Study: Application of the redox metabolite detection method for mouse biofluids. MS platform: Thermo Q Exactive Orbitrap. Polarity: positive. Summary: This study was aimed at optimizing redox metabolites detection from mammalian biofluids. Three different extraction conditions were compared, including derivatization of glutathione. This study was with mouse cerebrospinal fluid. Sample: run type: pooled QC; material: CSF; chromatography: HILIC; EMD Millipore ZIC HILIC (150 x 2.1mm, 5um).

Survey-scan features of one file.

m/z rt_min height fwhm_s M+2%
278.268 13.00 2.2e4 33 -
326.146 13.00 1.7e4 13 -
223.169 13.00 1.5e4 9 -
159.157 13.00 1.1e4 11 -
226.936 13.04 3.7e4 135 -
304.899 13.04 3.3e4 124 -
125.038 13.04 2.9e4 13 -
476.198 13.04 2.1e4 18 -
280.162 13.04 2.0e4 68 -
318.900 13.04 1.9e4 18 -
212.986 13.04 1.8e4 9 -
187.945 13.04 1.7e4 18 -
98.984 13.08 4.5e4 69 -
237.196 13.08 2.5e4 39 -
171.959 13.08 2.5e4 26 -
204.087 13.08 2.2e4 20 -
312.167 13.08 2.1e4 22 -
137.096 13.08 2.0e4 15 -
539.162 13.08 1.8e4 20 -
221.017 13.08 1.5e4 15 -
250.891 13.08 1.5e4 15 -
211.952 13.08 1.5e4 18 -
155.982 13.08 1.5e4 9 -
83.085 13.08 1.3e4 9 -
136.112 13.08 1.3e4 9 -
100.024 13.11 3.2e4 285 -
236.112 13.11 3.1e4 83 -
190.050 13.11 2.6e4 31 -
120.024 13.11 2.4e4 22 -
120.044 13.11 2.4e4 42 -
166.064 13.11 2.0e4 64 -
170.925 13.11 2.0e4 53 -
321.913 13.11 1.7e4 9 -
154.948 13.11 1.7e4 18 -
368.424 13.11 1.6e4 9 -
181.122 13.15 1.9e4 15 -
200.172 13.15 1.9e4 9 -
234.134 13.15 1.8e4 11 -
202.933 13.15 1.7e4 24 -
179.143 13.15 1.4e4 13 -
196.133 13.19 2.0e4 31 -
278.902 13.19 2.0e4 9 -
116.053 13.19 1.8e4 11 -
163.112 13.19 1.7e4 22 -
137.025 13.19 1.7e4 15 -
415.211 13.19 1.5e4 26 -
294.227 13.22 2.8e4 144 -
448.349 13.22 2.1e4 35 -
148.025 13.22 1.7e4 20 -
452.880 13.22 1.5e4 11 -
346.981 13.22 1.3e4 11 -
159.065 13.26 2.3e4 48 -
378.900 13.26 2.3e4 11 -
144.102 13.26 1.7e4 28 -
182.165 13.26 1.3e4 9 -
220.919 13.30 3.2e4 186 -
167.081 13.30 2.8e4 11 -
142.086 13.30 2.3e4 57 -
360.362 13.30 2.2e4 9 -
221.017 13.30 2.0e4 9 -
340.881 13.30 1.9e4 35 -
250.891 13.30 1.9e4 22 -
173.117 13.30 1.8e4 11 -
343.895 13.30 1.6e4 39 -
244.932 13.33 4.1e4 280 -
125.038 13.33 2.8e4 13 -
316.188 13.33 2.5e4 71 -
217.107 13.33 2.5e4 57 -
136.076 13.33 1.9e4 13 -
251.070 13.33 1.9e4 31 -
157.028 13.33 1.8e4 11 -
557.245 13.33 1.8e4 20 -
126.091 13.33 1.7e4 11 -
214.032 13.33 1.7e4 11 -
550.216 13.33 1.6e4 9 -
118.086 13.33 1.6e4 28 -
158.117 13.33 1.4e4 9 -
196.105 13.37 2.2e4 28 -
374.856 13.37 2.0e4 26 -
492.404 13.37 1.8e4 24 -
116.016 13.37 1.8e4 11 -
179.128 13.37 1.7e4 15 -
438.378 13.37 1.5e4 9 -
180.087 13.37 1.3e4 9 -
140.959 13.41 3.6e4 156 -
280.162 13.41 2.5e4 42 -
493.349 13.41 2.4e4 77 -
161.128 13.41 2.3e4 15 -
87.044 13.41 2.0e4 15 -
166.046 13.41 1.6e4 13 -
132.102 13.41 1.5e4 9 -
178.903 13.41 1.4e4 15 -
137.984 13.44 4.5e4 301 -
223.096 13.44 2.7e4 9 -
284.196 13.44 2.6e4 24 -
151.075 13.44 2.5e4 18 -
219.983 13.44 2.3e4 55 -
187.133 13.44 1.8e4 9 -
133.101 13.44 1.8e4 20 -
121.086 13.44 1.8e4 9 -
221.138 13.44 1.7e4 15 -
236.897 13.48 4.6e4 308 -
686.199 13.48 2.0e4 33 -
252.159 13.48 2.0e4 13 -
154.086 13.48 1.9e4 35 -
322.294 13.48 1.8e4 15 -
197.117 13.48 1.6e4 11 -
435.300 13.48 1.6e4 20 -
122.006 13.51 5.5e4 357 -
130.933 13.51 4.3e4 280 -
347.071 13.51 2.6e4 15 -
241.154 13.51 2.3e4 22 -
148.025 13.51 2.0e4 9 -
550.217 13.51 1.9e4 11 -
173.165 13.51 1.9e4 20 -
360.362 13.51 1.6e4 13 -
121.040 13.55 2.2e4 9 -
118.068 13.55 2.1e4 20 -
212.986 13.55 2.0e4 9 -
221.017 13.55 1.9e4 18 -
121.101 13.55 1.8e4 9 -
158.117 13.55 1.6e4 13 -
182.009 13.55 1.6e4 18 -
167.081 13.59 2.5e4 15 -
202.933 13.59 2.3e4 11 -
211.952 13.59 2.0e4 24 -
116.053 13.59 2.0e4 15 -
198.112 13.59 1.9e4 11 -
256.983 13.59 1.9e4 31 -
195.138 13.59 1.5e4 11 -
266.914 13.62 3.4e4 176 -
165.091 13.62 1.2e4 9 -
261.946 13.66 1.8e4 20 -
118.086 13.66 1.7e4 15 -
302.868 13.66 1.5e4 15 -
157.028 13.66 1.5e4 9 -
169.133 13.70 2.5e4 118 -
278.902 13.70 1.8e4 20 -
128.071 13.70 1.7e4 11 -
83.060 13.73 2.2e4 85 -
188.129 13.73 2.2e4 18 -
212.164 13.73 1.8e4 28 -
188.941 13.73 1.5e4 13 -
157.170 13.77 4.4e4 60 -
204.087 13.77 2.4e4 9 -
422.866 13.77 2.4e4 37 -
344.891 13.77 2.3e4 109 -
121.040 13.77 2.3e4 105 -
174.001 13.77 2.1e4 24 -
576.409 13.77 2.0e4 11 -
488.357 13.77 1.8e4 31 -
492.404 13.77 1.7e4 11 -
252.159 13.77 1.7e4 22 -
240.142 13.77 1.7e4 11 -
250.994 13.77 1.2e4 9 -
274.910 13.81 4.4e4 236 -
545.460 13.81 2.5e4 13 -
190.050 13.81 2.1e4 164 -
116.002 13.81 2.1e4 11 -
832.238 13.81 1.7e4 33 -
535.264 13.81 1.7e4 23 -
261.120 13.81 1.6e4 24 -
278.268 13.81 1.6e4 15 -
170.117 13.81 1.4e4 9 -
140.971 13.84 2.0e4 20 -
115.075 13.84 2.0e4 37 -
187.133 13.84 1.9e4 42 -
166.046 13.84 1.7e4 15 -
293.174 13.84 1.5e4 11 -
175.112 13.88 2.8e4 171 -
557.246 13.88 2.4e4 72 -
196.133 13.88 2.0e4 22 -
121.086 13.88 1.3e4 9 -
137.096 13.92 2.1e4 39 -
168.138 13.92 1.9e4 54 -
241.154 13.92 1.8e4 13 -
202.933 13.92 1.7e4 11 -
362.211 13.92 9.8e3 11 -
223.096 13.99 2.5e4 166 -
148.025 13.99 1.5e4 30 -
137.025 13.99 1.4e4 15 -
150.091 14.03 1.9e4 40 -
137.060 14.03 1.8e4 34 -
492.404 14.03 1.6e4 7 -
133.065 14.03 1.6e4 16 -
166.046 14.03 1.5e4 25 -
210.196 14.03 1.4e4 8 -
125.037 14.05 2.5e4 29 -
212.986 14.05 1.9e4 142 -
576.409 14.05 1.8e4 62 -
229.143 14.05 1.5e4 20 -
181.086 14.05 1.5e4 13 -
146.926 14.05 1.3e4 14 -
366.874 14.05 1.2e4 10 -
213.148 14.08 1.6e4 6 -
220.199 14.08 1.3e4 14 -
98.984 14.10 3.8e4 14 -
203.183 14.10 2.4e4 15 -
178.903 14.10 2.1e4 156 -
521.380 14.10 1.8e4 47 -
400.885 14.10 1.7e4 18 -
435.300 14.10 1.1e4 9 -
169.095 14.13 3.5e4 21 -
136.076 14.13 2.5e4 42 -
214.180 14.13 2.2e4 180 -
545.460 14.13 2.1e4 104 -
760.218 14.13 1.9e4 58 -
175.131 14.13 1.7e4 12 -
350.326 14.13 1.3e4 16 -
231.069 14.15 2.9e4 19 -
129.102 14.15 2.2e4 32 -
278.903 14.15 2.0e4 24 -
159.157 14.15 1.8e4 33 -
317.149 14.15 1.6e4 17 -
109.065 14.15 1.2e4 13 -
154.948 14.18 2.1e4 163 -
221.138 14.18 1.9e4 39 -
288.195 14.18 1.8e4 49 -
101.096 14.18 1.3e4 12 -
154.123 14.18 1.2e4 17 -
199.091 14.20 2.2e4 22 -
173.165 14.20 2.1e4 116 -
197.117 14.20 1.8e4 19 -
136.112 14.20 1.6e4 26 -
488.357 14.20 1.6e4 32 -
188.941 14.20 1.4e4 32 -
173.117 14.23 2.1e4 53 -
314.146 14.23 1.7e4 33 -
327.252 14.23 1.6e4 17 -
241.154 14.25 2.3e4 21 -
246.181 14.25 2.2e4 21 -
133.101 14.25 1.9e4 46 -
204.087 14.25 1.7e4 24 -
305.251 14.25 1.7e4 17 -
476.198 14.25 1.6e4 15 -
231.159 14.25 1.4e4 6 -
266.183 14.25 1.3e4 23 -
155.070 14.25 1.3e4 8 -
177.109 14.25 1.3e4 15 -
184.133 14.25 1.2e4 12 -
185.092 14.28 1.9e4 79 -
179.128 14.28 1.8e4 33 -
335.906 14.28 1.3e4 11 -
249.206 14.28 1.2e4 9 -
476.394 14.30 1.5e4 23 -
279.180 14.30 1.3e4 20 -
415.211 14.30 1.3e4 17 -
164.107 14.30 1.3e4 18 -
448.349 14.33 2.0e4 108 -
193.159 14.33 1.9e4 15 -
262.165 14.33 1.7e4 24 -
409.183 14.33 1.5e4 24 -
227.127 14.33 1.3e4 9 -
334.873 14.33 1.3e4 30 -
98.984 14.35 3.5e4 11 -
235.154 14.35 1.5e4 48 -
174.112 14.35 1.4e4 15 -
202.933 14.38 2.2e4 21 -
109.065 14.38 1.4e4 14 -
340.881 14.40 2.5e4 38 -
74.097 14.40 2.1e4 30 -
137.132 14.40 1.6e4 20 -
141.127 14.40 1.4e4 24 -
613.180 14.40 1.3e4 30 -
157.028 14.43 2.4e4 155 -
221.074 14.43 2.0e4 57 -
179.990 14.43 1.7e4 32 -
236.172 14.43 1.7e4 26 -
250.994 14.43 1.7e4 26 -
99.055 14.43 1.7e4 33 -
129.957 14.43 1.6e4 23 -
131.107 14.43 1.6e4 32 -
164.920 14.43 1.5e4 36 -
284.221 14.43 1.5e4 17 -
217.950 14.43 1.1e4 11 -
91.054 14.45 2.3e4 244 -
396.915 14.45 1.9e4 58 -
362.210 14.45 1.7e4 12 -
283.225 14.45 1.6e4 53 -
180.102 14.45 1.5e4 14 -
335.945 14.45 1.2e4 11 -
218.895 14.48 3.5e4 223 -
137.025 14.48 2.1e4 81 -
322.294 14.48 2.1e4 62 -
297.082 14.48 1.8e4 23 -
152.071 14.48 1.7e4 26 -
225.185 14.48 1.7e4 12 -
83.085 14.48 1.6e4 21 -
220.133 14.48 1.5e4 14 -
277.179 14.48 1.4e4 12 -
352.971 14.48 1.4e4 11 -
211.952 14.50 2.4e4 61 -
187.133 14.50 2.3e4 35 -
133.086 14.50 1.7e4 11 -
302.868 14.50 1.5e4 54 -
297.057 14.50 1.3e4 15 -
98.984 14.53 3.3e4 14 -
280.162 14.53 2.4e4 18 -
227.200 14.53 2.0e4 105 -
240.142 14.53 2.0e4 51 -
116.002 14.53 1.9e4 192 -
572.487 14.53 1.8e4 64 -
84.044 14.53 1.7e4 50 -
149.096 14.53 1.6e4 24 -
435.300 14.53 1.5e4 21 -
155.070 14.53 1.4e4 17 -
238.180 14.53 1.3e4 12 -
230.175 14.53 1.2e4 18 -
124.112 14.53 1.2e4 14 -
125.038 14.55 3.2e4 38 -
167.143 14.55 2.0e4 61 -
195.138 14.55 1.9e4 53 -
203.183 14.55 1.6e4 26 -
284.294 14.55 1.6e4 45 -
118.065 14.55 1.5e4 23 -
124.097 14.58 1.9e4 87 -
189.122 14.58 1.3e4 11 -
178.123 14.60 2.4e4 116 -
159.100 14.60 1.9e4 33 -
235.189 14.60 1.3e4 20 -
318.900 14.63 2.1e4 74 -
166.086 14.63 1.4e4 30 -
550.217 14.65 2.5e4 260 -
187.945 14.65 1.8e4 17 -
201.148 14.65 1.7e4 15 -
112.076 14.65 1.3e4 9 -
326.146 14.68 2.0e4 106 -
261.946 14.68 1.9e4 130 -
136.112 14.68 1.9e4 50 -
140.126 14.68 1.6e4 21 -
414.849 14.68 1.6e4 8 -
335.944 14.68 1.6e4 12 -
204.087 14.68 1.5e4 20 -
200.164 14.70 2.9e4 320 -
207.109 14.70 2.7e4 21 -
170.925 14.70 2.4e4 277 -
158.117 14.70 2.3e4 72 -
125.060 14.70 1.9e4 63 -
181.159 14.70 1.9e4 60 -
166.123 14.70 9.9e3 8 -
239.127 14.73 2.3e4 56 -
292.908 14.73 2.1e4 100 -
116.053 14.73 2.0e4 57 -
220.199 14.73 1.9e4 36 -
415.211 14.73 1.6e4 11 -
211.096 14.73 1.6e4 12 -
244.190 14.73 1.5e4 53 -
166.144 14.73 1.4e4 15 -
279.180 14.73 1.3e4 11 -
141.127 14.73 1.1e4 14 -
237.169 14.76 2.2e4 138 -
456.937 14.76 2.1e4 23 -
164.920 14.76 2.0e4 53 -
202.933 14.76 1.9e4 63 -
343.895 14.76 1.8e4 15 -
476.198 14.76 1.6e4 24 -
278.902 14.76 1.5e4 23 -
158.093 14.76 1.5e4 21 -
148.025 14.76 1.4e4 12 -
210.170 14.78 2.1e4 61 -
164.107 14.78 2.1e4 29 -
111.055 14.78 2.1e4 56 -
150.128 14.78 2.0e4 101 -
184.920 14.78 2.0e4 60 -
188.941 14.78 1.8e4 21 -
174.112 14.78 1.8e4 54 -
150.091 14.78 1.7e4 42 -
130.097 14.78 1.2e4 8 -
317.149 14.78 1.2e4 11 -
112.039 14.81 1.8e4 42 -
362.211 14.81 1.5e4 17 -
257.933 14.81 1.4e4 12 -
176.116 14.83 2.2e4 33 -
231.159 14.83 1.8e4 9 -
250.994 14.83 1.7e4 24 -
98.984 14.86 3.6e4 24 -
157.086 14.86 2.4e4 98 -
184.130 14.86 2.0e4 30 -
453.902 14.86 1.9e4 20 -
170.154 14.86 1.6e4 11 -
118.050 14.86 1.3e4 8 -
197.101 14.88 2.1e4 24 -
187.096 14.88 2.1e4 56 -
535.264 14.88 1.9e4 97 -
137.071 14.88 1.8e4 48 -
180.102 14.88 1.7e4 23 -
172.141 14.88 1.7e4 75 -
284.867 14.88 1.7e4 20 -
832.238 14.88 1.6e4 54 -
127.050 14.88 1.5e4 48 -
199.133 14.88 1.5e4 12 -
180.044 14.91 2.9e4 204 -
218.936 14.91 2.2e4 87 -
194.154 14.91 1.8e4 29 -
154.123 14.91 1.8e4 11 -
155.982 14.91 1.8e4 114 -
152.071 14.91 1.8e4 32 -
179.091 14.91 1.7e4 14 -
146.926 14.91 1.5e4 12 -
138.017 14.91 1.3e4 20 -
